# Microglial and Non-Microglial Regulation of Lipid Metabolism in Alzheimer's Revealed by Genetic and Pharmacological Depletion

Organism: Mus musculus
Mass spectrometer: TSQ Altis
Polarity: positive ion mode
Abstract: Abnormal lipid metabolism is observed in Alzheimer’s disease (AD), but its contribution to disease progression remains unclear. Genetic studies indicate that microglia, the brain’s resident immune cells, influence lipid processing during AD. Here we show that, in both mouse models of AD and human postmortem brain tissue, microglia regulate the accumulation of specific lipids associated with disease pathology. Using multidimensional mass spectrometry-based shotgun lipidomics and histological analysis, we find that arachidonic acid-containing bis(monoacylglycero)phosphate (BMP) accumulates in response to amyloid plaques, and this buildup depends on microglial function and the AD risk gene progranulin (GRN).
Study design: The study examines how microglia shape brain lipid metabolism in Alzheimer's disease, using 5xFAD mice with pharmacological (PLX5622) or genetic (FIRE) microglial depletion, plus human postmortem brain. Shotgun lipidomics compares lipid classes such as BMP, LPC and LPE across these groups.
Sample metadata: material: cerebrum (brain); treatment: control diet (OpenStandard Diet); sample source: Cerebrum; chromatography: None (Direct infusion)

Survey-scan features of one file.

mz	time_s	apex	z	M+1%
556.6	19	3.2e4	-	-
519.4	20	7.1e4	-	-
554.8	20	3.3e4	-	-
572.3	20	3.0e4	-	-
521.9	20	2.8e4	-	-
594.9	21	1.6e4	-	-
591.4	22	8.2e4	-	-
387.7	22	1.5e4	-	-
233.0	22	6.7e5	-	-
364.5	22	2.3e5	-	-
453.3	22	5.5e4	-	-
452.3	22	5.1e4	-	-
362.3	22	4.6e4	-	-
526.9	22	4.4e4	-	-
202.1	22	4.2e4	-	-
501.5	22	3.6e4	-	-
490.1	22	3.4e4	-	-
589.0	23	1.8e4	-	-
556.0	24	2.9e4	-	-
598.0	24	1.8e4	-	-
514.3	25	3.5e4	-	-
586.7	25	1.7e4	-	-
512.7	26	1.6e4	-	-
542.9	27	4.8e4	-	-
480.3	27	3.0e4	-	-
568.6	29	2.7e4	-	-
